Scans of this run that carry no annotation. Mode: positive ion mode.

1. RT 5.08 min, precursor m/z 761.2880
241.1256,6
299.1406,92
300.1429,28
301.1465,7
475.1729,100
476.1780,15
477.1673,6
583.2614,9
584.2626,9
759.2948,6

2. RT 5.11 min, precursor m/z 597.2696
210.1161,12
266.9163,9
297.1242,25
311.1402,25
378.6972,8
399.3447,9
500.3162,10
573.0244,8
595.3218,12
597.2697,100

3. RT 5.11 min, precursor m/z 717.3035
120.0819,11
299.1433,100
365.8106,11
431.1899,12
475.0442,10
513.6644,11
579.0685,15
585.2722,14
702.8320,11
715.3865,11

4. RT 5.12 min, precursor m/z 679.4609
159.1189,3
184.0764,3
337.1208,3
389.0956,3
449.3340,3
469.0960,3
635.5420,3
639.0167,4
670.6353,3
679.4653,100

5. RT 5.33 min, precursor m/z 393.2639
83.0869,34
85.0283,59
160.0287,19
212.9307,19
317.0534,22
331.1833,21
346.8426,18
363.7845,20
386.3257,18
393.2590,100

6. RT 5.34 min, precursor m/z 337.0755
74.9326,55
106.0769,63
138.9748,65
149.0646,100
265.1263,100
266.1390,92
275.1229,61
279.0580,67
335.1794,98
335.2076,67

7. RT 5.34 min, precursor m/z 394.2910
81.0705,8
244.0735,6
251.1931,6
337.2009,8
341.9990,6
347.0725,8
375.0077,7
375.7241,6
392.3080,6
394.2969,100

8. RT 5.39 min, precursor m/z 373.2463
85.0291,11
232.9457,7
251.1658,8
268.2666,12
284.1457,8
291.1341,7
356.2126,63
357.2182,33
371.2878,14
373.2495,100

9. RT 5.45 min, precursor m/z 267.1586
80.9500,9
133.8570,11
156.0803,8
212.1478,10
235.1669,12
241.1098,9
257.1380,10
261.9337,8
263.7896,11
267.1580,100

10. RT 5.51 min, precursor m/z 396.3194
85.0246,93
86.0344,53
177.1611,54
189.1640,53
272.1378,49
355.2118,56
356.2022,51
364.1321,58
364.4113,61
394.2936,100

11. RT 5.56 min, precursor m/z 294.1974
112.0287,48
121.0340,14
131.0022,16
149.0144,21
167.0236,10
183.1765,9
203.1131,100
223.0494,20
275.1569,21
294.1983,96

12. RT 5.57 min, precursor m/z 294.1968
112.0289,36
121.0333,7
131.0025,8
149.0120,9
203.1132,100
204.1152,6
223.0509,17
236.2385,7
275.1547,19
294.1982,86

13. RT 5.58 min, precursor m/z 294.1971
85.1010,9
112.0285,54
121.0332,20
131.0022,14
203.1138,100
223.0457,15
236.2325,8
257.1438,7
275.1525,23
294.1954,94

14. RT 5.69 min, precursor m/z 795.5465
260.9864,3
313.2728,3
415.1870,3
479.1910,3
538.5197,3
571.9406,3
582.2609,3
723.2835,3
753.0724,3
795.5479,100

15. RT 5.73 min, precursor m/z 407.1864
84.0823,10
117.0877,9
139.0135,8
215.0762,14
329.9715,8
359.6841,8
366.1601,8
371.1721,8
382.0844,9
407.1844,100

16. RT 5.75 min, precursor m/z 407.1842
129.0694,11
140.0402,13
161.9709,13
281.1720,11
310.9587,12
338.8550,10
351.0269,10
364.6634,10
374.0637,12
407.1842,100

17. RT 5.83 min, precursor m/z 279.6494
81.0704,36
104.1072,73
118.9200,28
131.0014,30
149.0053,23
184.0741,100
216.9759,30
240.1019,24
244.0303,29
258.1550,31

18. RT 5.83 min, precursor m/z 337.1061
81.0699,6
126.0944,7
137.0954,6
155.0751,7
162.1140,6
184.0733,6
238.9366,7
281.9834,7
320.1663,6
337.1065,100

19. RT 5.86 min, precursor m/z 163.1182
121.0689,6
121.0910,7
134.0964,10
135.0867,13
141.0879,14
148.0776,14
149.0813,6
149.1032,11
149.1210,26
163.1186,100

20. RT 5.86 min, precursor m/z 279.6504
95.0805,29
104.1080,99
118.9195,31
136.9338,33
161.1336,26
167.0448,37
172.9546,27
184.0782,100
217.9819,30
261.2307,29

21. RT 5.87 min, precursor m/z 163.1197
106.0668,7
113.0553,9
119.0544,10
121.0850,9
126.0641,7
128.9906,10
141.0873,39
149.0776,7
149.1229,22
163.1190,100

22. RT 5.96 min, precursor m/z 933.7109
261.1012,8
319.1983,9
337.2064,58
338.2097,12
355.2173,100
356.2205,18
373.2284,8
635.4580,98
636.4627,38
637.4632,9

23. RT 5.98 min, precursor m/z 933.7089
261.1013,6
319.1948,8
337.2071,47
338.2102,8
355.2173,89
356.2200,18
373.2275,8
635.4590,100
636.4605,40
637.4611,8

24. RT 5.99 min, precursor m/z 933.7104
299.1418,8
319.1994,11
320.2042,8
337.2052,34
338.2094,10
355.2191,89
356.2206,17
373.2328,15
635.4615,100
636.4680,26

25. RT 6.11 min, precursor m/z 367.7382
112.9909,14
184.0751,19
216.9775,13
257.1419,13
275.1547,100
276.1591,13
286.1574,31
293.1677,17
301.1392,12
303.1526,22

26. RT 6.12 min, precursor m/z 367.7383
112.9911,24
167.0447,23
184.0749,36
273.0037,19
275.1547,100
276.1532,32
276.8714,24
277.1560,45
297.1663,26
303.1533,25

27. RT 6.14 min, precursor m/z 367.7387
104.1056,26
131.0033,28
139.0330,38
184.0752,37
257.1460,46
275.1574,85
277.1569,100
286.1578,29
293.1577,34
331.2190,34

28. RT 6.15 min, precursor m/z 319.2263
79.0539,7
131.0482,9
244.1196,7
255.1149,8
255.1940,8
271.9744,6
275.1486,9
277.1461,8
286.0194,7
319.2249,100

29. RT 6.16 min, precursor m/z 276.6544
97.1040,48
104.1099,100
130.9630,45
136.9316,43
149.0238,58
182.1749,40
184.0783,98
219.1551,45
248.8800,42
275.1288,54

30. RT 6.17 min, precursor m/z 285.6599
97.0659,31
113.0607,29
133.1009,33
154.9416,34
184.0750,100
198.9725,44
231.0916,36
246.9914,25
266.0203,29
274.9102,37

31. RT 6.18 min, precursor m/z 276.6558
118.0327,74
184.0771,100
198.9747,60
207.1137,59
224.1012,60
231.9414,64
233.1251,64
253.1265,77
267.8513,66
269.1500,64

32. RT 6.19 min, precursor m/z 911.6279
104.1081,11
156.9885,7
184.0707,12
393.1964,10
599.7441,6
793.6091,7
894.2828,8
900.9307,8
909.1498,7
911.6338,100

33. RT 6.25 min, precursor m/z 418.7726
184.0730,37
228.9814,17
285.1646,14
303.1824,23
304.1957,22
314.0715,12
331.2128,17
341.1998,12
377.1839,16
418.7706,100

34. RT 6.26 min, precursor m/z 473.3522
112.0299,20
121.0344,5
149.0118,4
217.1300,12
223.0508,8
285.1754,5
303.1851,10
322.2283,100
322.7303,31
323.2322,9

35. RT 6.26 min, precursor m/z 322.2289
112.0282,33
121.0335,17
131.0040,13
149.0138,12
217.1296,51
223.0517,13
264.2712,11
285.1804,5
303.1866,33
322.2283,100

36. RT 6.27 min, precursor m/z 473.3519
112.0285,25
121.0341,6
131.0025,5
217.1292,16
223.0496,12
303.1839,11
322.2286,100
322.7317,38
323.2338,8
359.2111,6

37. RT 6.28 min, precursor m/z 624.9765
112.0286,8
217.1278,15
223.0508,5
322.2281,41
322.7298,17
325.2366,100
326.2398,12
473.3523,23
473.8539,14
622.0329,12

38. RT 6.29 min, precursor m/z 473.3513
112.0295,15
217.1317,5
223.0522,10
285.1752,4
303.1820,7
322.2281,100
322.7318,49
323.2314,8
323.7354,4
359.2108,5

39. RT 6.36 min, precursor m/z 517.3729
104.1071,21
125.0010,4
127.0871,3
146.9854,4
184.0756,49
339.2912,3
438.7469,3
459.2486,6
504.3462,4
517.3740,100

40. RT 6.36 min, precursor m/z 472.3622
112.0276,13
131.0015,11
217.1287,18
223.0520,11
285.1757,12
303.1853,24
322.2307,100
322.7304,43
323.2295,14
331.2365,13

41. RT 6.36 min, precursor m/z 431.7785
182.9557,14
228.9871,9
280.8244,11
285.2388,11
326.6828,10
386.3211,10
392.2376,11
404.2771,10
408.2469,10
429.3206,100

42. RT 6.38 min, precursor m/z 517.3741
86.0908,5
104.1069,16
124.9994,8
138.0538,3
184.0753,25
313.2804,5
355.7729,3
459.2496,11
475.1484,3
517.3732,100

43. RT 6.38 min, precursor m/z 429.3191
285.1790,7
303.1819,12
374.8940,5
387.2046,15
388.2013,6
405.2161,6
405.2408,5
427.3294,6
427.3714,10
429.3208,100

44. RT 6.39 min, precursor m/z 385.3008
201.1596,9
207.9959,7
241.1985,5
249.2086,5
263.1965,5
285.1596,7
293.2787,6
303.1868,12
339.2211,6
385.2965,100

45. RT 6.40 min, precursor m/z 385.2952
95.0859,5
198.9719,5
303.1808,5
316.6791,5
331.2339,5
339.0601,5
362.1133,5
374.2283,7
383.2789,5
385.2981,100

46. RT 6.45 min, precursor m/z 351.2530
112.0262,5
184.0705,4
231.1392,3
301.1396,3
305.2831,4
329.2006,4
333.2974,3
349.2812,11
349.7518,4
351.2529,100

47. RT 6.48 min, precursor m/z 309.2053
210.9631,7
214.8743,7
229.1465,8
249.1333,12
268.1544,9
277.0475,8
285.9996,8
287.0302,8
307.2224,9
309.2053,100

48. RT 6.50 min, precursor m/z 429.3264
142.0035,33
175.0188,37
213.0256,31
320.0989,48
371.1493,34
385.0772,34
414.2834,36
426.7959,31
427.3082,33
427.3582,100

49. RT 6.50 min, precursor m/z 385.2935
143.9850,9
158.9561,10
169.9331,8
194.8399,8
213.0152,11
232.9953,10
253.1404,8
324.3285,9
355.2129,10
385.2992,100

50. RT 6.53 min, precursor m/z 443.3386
77.0174,8
115.9586,7
173.1036,9
263.1245,9
299.2458,9
323.2776,12
390.0418,11
422.1284,10
441.3751,10
443.3385,100

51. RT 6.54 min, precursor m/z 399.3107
84.0792,9
85.0293,10
118.9680,9
125.0019,9
181.0419,10
248.9783,9
282.1281,9
299.1612,10
337.9825,11
399.3119,100

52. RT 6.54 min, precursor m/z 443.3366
99.9872,7
353.0218,7
354.1879,7
359.2742,7
371.1650,8
379.1397,7
387.1221,9
398.2378,7
421.1952,7
443.3382,100

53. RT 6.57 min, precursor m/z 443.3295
160.9542,6
316.0310,7
317.2187,6
329.2115,5
392.1481,5
401.2223,5
415.6818,5
417.6549,6
426.8199,5
443.3351,100

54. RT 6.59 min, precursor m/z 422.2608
85.0288,24
111.0583,15
116.0296,16
131.0018,33
149.0088,18
166.0835,16
216.9326,18
221.1216,68
239.1472,22
422.2561,100

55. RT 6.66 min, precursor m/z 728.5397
243.1456,10
337.2066,11
374.2612,61
374.7622,23
375.2660,8
377.2689,100
378.2718,17
551.3997,16
551.9020,14
552.4072,5

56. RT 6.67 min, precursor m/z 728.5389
243.1458,10
337.2067,10
374.2612,56
374.7630,29
375.2659,8
377.2686,100
378.2705,15
551.4015,20
551.9028,14
552.4043,6

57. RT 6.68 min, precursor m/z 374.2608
95.0858,3
149.0138,5
167.0256,3
206.1240,5
223.0495,3
243.1443,12
263.2415,4
337.2064,16
338.2014,3
374.2610,100

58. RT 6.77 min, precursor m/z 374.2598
131.0004,23
149.0154,53
197.1157,22
243.0993,29
243.1503,24
280.8828,24
285.1715,23
337.2104,99
352.6707,22
374.2626,100

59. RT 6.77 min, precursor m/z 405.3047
75.0511,12
79.0498,11
131.0894,16
133.1065,24
135.1196,10
173.1310,11
175.1523,10
295.1902,10
313.2701,11
405.3041,100

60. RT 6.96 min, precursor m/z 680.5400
231.1451,4
350.2612,18
350.7628,6
353.2682,100
354.2722,16
515.4005,12
515.9051,4
677.4868,4

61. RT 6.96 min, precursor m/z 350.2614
112.0286,75
121.0337,20
131.0016,18
149.0133,12
167.0218,13
223.0522,22
231.1459,60
313.2021,17
331.2176,40
350.2609,100

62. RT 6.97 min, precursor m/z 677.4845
184.0740,24
185.0760,8
342.1596,6
350.2644,15
350.7534,9
353.2794,8
507.1579,7
536.5479,9
675.5471,7
677.4809,100

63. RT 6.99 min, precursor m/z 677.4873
127.0347,8
129.1097,6
169.0748,7
184.0689,7
186.0788,9
337.1075,8
423.2175,7
472.9050,8
531.1223,6
677.4797,100

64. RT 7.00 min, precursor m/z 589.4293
105.0698,3
257.1947,4
316.9161,3
327.2870,3
337.1681,3
435.7837,4
499.1746,4
499.2379,5
519.3375,5
589.4348,100

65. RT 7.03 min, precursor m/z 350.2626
79.0547,9
85.0988,7
223.0459,7
231.1456,15
239.2389,16
313.2089,10
313.2814,22
331.2194,15
332.2218,12
350.2610,100

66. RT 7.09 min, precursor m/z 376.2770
112.0302,10
149.0177,7
223.0474,7
244.1555,13
265.2491,8
339.2170,10
340.2251,5
357.2365,6
358.2353,9
376.2753,100

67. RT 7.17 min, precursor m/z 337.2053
149.0111,98
153.0117,69
171.0022,69
174.9894,95
189.0089,100
193.0646,86
207.1345,86
216.1452,90
247.2328,79
329.1772,79

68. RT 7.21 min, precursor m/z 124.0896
123.0902,21
124.0375,5
124.0865,100

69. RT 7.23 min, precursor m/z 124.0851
115.9653,11
124.0872,100

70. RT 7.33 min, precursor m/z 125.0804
97.1060,100
116.9756,92
120.9827,100

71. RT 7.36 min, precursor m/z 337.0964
99.0820,98
148.0839,55
179.1434,48
197.1303,62
201.1554,50
229.8341,67
244.1428,50
314.9864,67
317.3379,95
335.2622,100

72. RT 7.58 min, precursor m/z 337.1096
84.9609,6
89.0584,6
95.0863,4
148.0834,5
153.0093,5
162.9076,3
221.8917,3
264.2698,5
303.3062,3
337.1087,100

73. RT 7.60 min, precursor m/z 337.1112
83.0876,7
97.0658,4
111.1163,7
124.1220,5
185.0099,8
196.8674,4
219.8787,5
313.2047,4
333.1526,7
337.1068,100

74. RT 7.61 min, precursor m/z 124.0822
107.0621,56
115.9641,58
116.9833,100

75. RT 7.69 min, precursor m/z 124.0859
101.0170,7
124.0876,100

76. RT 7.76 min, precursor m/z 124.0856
115.9653,4
116.9723,7
124.0866,100

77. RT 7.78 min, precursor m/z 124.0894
83.0566,3
116.9734,4
124.0861,100

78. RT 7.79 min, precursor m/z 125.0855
116.9481,12
125.0832,100

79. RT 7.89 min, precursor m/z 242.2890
85.0998,6
90.9774,9
92.9489,5
112.0516,8
121.1010,7
174.9404,10
242.2851,100

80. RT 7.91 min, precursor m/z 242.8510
97.0643,72
110.0717,100
162.1019,87
196.9748,75
207.1082,50
242.8525,66

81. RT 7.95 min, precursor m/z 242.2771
140.1869,100
184.8924,67
233.9117,74

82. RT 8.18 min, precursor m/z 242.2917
90.9748,43
173.1098,38
184.8903,100
184.9982,39

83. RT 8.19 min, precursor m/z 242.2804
82.9460,35
123.0806,43
128.9541,29
132.0041,25
142.1617,43
182.8938,66
184.8896,100
198.9583,25

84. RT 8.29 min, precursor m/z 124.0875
116.9730,3
124.0870,100

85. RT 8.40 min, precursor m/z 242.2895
89.0604,69
161.1100,89
184.8839,69
210.8806,100
232.7479,86

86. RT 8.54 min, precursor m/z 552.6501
184.8914,6
198.9742,6
252.8808,5
284.8144,10
298.3506,5
313.2845,5
384.7390,6
384.8485,5
550.6279,100
551.0421,12

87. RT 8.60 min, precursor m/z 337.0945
80.9474,38
169.0335,53
184.8903,100
187.8808,47
207.1856,70
272.8798,38

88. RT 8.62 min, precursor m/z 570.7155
168.0514,9
184.8873,11
200.9553,12
282.2848,10
300.2886,14
312.3260,11
520.0511,9
565.8890,11
568.5634,74
570.7179,100

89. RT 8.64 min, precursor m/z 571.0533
80.9465,6
97.0669,6
140.0688,7
184.8924,8
282.2791,12
300.2914,17
478.7366,6
532.3693,6
568.5632,20
571.0527,100

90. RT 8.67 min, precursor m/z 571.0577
138.1770,15
176.9946,9
184.8874,13
200.9527,18
282.2806,17
300.2896,24
404.7238,11
511.2547,12
568.5698,40
571.0541,100

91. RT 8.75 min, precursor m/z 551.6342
83.0880,7
296.3392,6
298.1155,6
298.3506,27
318.8916,6
343.2127,7
459.0141,6
463.2545,6
508.9847,6
551.6348,100

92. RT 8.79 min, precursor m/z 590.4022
184.8907,10
264.2753,12
284.8176,14
310.3173,7
351.7366,7
576.5717,13
587.5475,100
588.4980,6
588.5544,67
590.4023,79

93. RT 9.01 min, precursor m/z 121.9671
98.9193,11
98.9487,7
104.0465,8
106.0658,10
116.9753,7
121.9656,100

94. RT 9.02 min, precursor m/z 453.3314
117.0540,11
184.8856,11
187.0349,61
216.9218,11
284.7744,10
284.8134,32
302.8263,20
347.1819,13
436.4179,13
453.3366,100

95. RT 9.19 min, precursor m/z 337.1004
80.9496,55
170.9622,47
172.0727,50
235.1263,66
269.0004,47
269.1012,50
296.1498,100
335.2188,76
335.2644,74

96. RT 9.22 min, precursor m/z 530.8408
90.9608,8
90.9757,9
158.9646,20
190.8996,13
191.8930,4
193.0137,5
226.9186,4
226.9526,100
284.8187,5
362.9511,6

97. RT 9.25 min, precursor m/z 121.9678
105.9510,5
121.9661,100

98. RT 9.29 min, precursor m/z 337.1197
140.9769,47
169.0311,39
200.9544,41
216.9933,39
226.9526,100
257.0946,39
279.1634,59
280.1318,41
303.1461,39
309.1579,53

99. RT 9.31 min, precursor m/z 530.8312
90.9765,18
110.1098,6
158.9666,29
184.8895,9
191.9031,8
208.9113,6
226.9507,100
227.9550,8
326.8951,7
362.9305,9

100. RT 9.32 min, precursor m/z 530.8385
90.9764,23
107.0822,6
133.0909,5
158.9579,5
191.9048,6
192.9006,9
209.9182,9
226.9516,100
227.9509,6
362.9244,6

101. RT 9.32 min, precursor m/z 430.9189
77.9351,6
90.9756,18
158.9664,21
184.8921,7
226.9523,100
342.7724,9
356.3570,8
362.9391,7
429.2672,13
429.3678,30

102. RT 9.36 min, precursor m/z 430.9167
90.9756,43
158.9658,29
165.0923,18
184.9095,7
206.0006,10
226.9529,100
320.8702,12
429.2895,14
429.3305,12
429.3700,13

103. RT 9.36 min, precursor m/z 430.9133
90.9764,20
158.9657,25
163.1184,7
191.0250,6
208.9122,6
226.9504,100
294.9414,9
362.9286,9
429.2952,12
429.3752,19

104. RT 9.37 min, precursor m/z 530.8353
90.9764,25
123.1145,8
158.9646,40
169.0437,10
190.9103,14
191.9047,14
200.9460,9
226.8433,11
226.9530,100
253.1037,8

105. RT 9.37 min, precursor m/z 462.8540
90.9759,36
139.0366,8
158.9649,49
164.9206,10
226.9548,100
227.9299,8
227.9538,8
326.8593,9
336.9836,7
461.3048,11

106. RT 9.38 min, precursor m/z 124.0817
82.0631,27
83.0604,100
84.0585,27
87.9221,38
107.0593,46
113.9341,34
116.9698,34

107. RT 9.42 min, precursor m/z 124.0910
83.0606,4
84.0553,3
115.9675,1
121.9666,1
124.0875,100

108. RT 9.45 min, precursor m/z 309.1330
80.9498,7
83.0840,5
90.9737,13
184.8833,8
186.1158,5
193.0922,8
243.9423,9
251.1684,7
307.1475,6
309.1326,100

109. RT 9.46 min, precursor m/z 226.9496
90.9763,100
108.9891,5
143.9572,5
158.9646,36
159.9623,4
163.9680,11
179.9814,5
226.9522,4

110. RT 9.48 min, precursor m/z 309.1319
82.9444,5
123.0430,5
131.0656,5
140.9769,11
184.8965,8
242.8410,7
268.0972,10
307.1711,8
307.2236,6
309.1285,100

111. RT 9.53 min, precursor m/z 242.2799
107.9666,100
207.0979,94

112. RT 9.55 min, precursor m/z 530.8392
90.9760,20
132.9957,6
136.0054,5
158.9643,38
190.9038,9
226.9518,100
227.9323,5
362.8265,5
362.9234,7
439.9186,7

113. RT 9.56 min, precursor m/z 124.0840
83.0600,2
84.0558,1
103.0385,1
124.0874,100

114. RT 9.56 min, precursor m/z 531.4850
90.9767,28
158.9650,26
192.9019,6
226.9094,6
226.9518,100
227.9593,7
228.9615,8
363.9317,6
465.2458,5
531.4842,75

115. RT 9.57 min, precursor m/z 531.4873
90.9765,13
158.9641,15
184.8920,2
216.9254,3
226.9528,59
227.9592,4
352.8079,3
362.9248,2
394.9919,2
531.4859,100

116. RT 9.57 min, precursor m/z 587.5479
87.0427,5
90.9752,7
107.0209,5
158.9571,5
200.9515,9
226.9473,11
352.8974,7
420.8795,6
421.9130,5
587.5467,100

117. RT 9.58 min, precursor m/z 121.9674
105.0716,12
120.0816,7
121.9650,100

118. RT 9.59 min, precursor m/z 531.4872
90.9772,5
158.9642,8
184.8890,2
226.9523,39
268.9579,1
303.2371,1
362.9279,3
396.9874,2
529.3713,2
531.4858,100

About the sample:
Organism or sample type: Homo sapiens
MS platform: impact
Material: feces
Time: day 12
Method: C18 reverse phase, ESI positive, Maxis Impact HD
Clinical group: healthy
Extract: ethanol-water (9:1)
Title: Malawi Legume Study
Keywords: Stool, metabolomics
Accession: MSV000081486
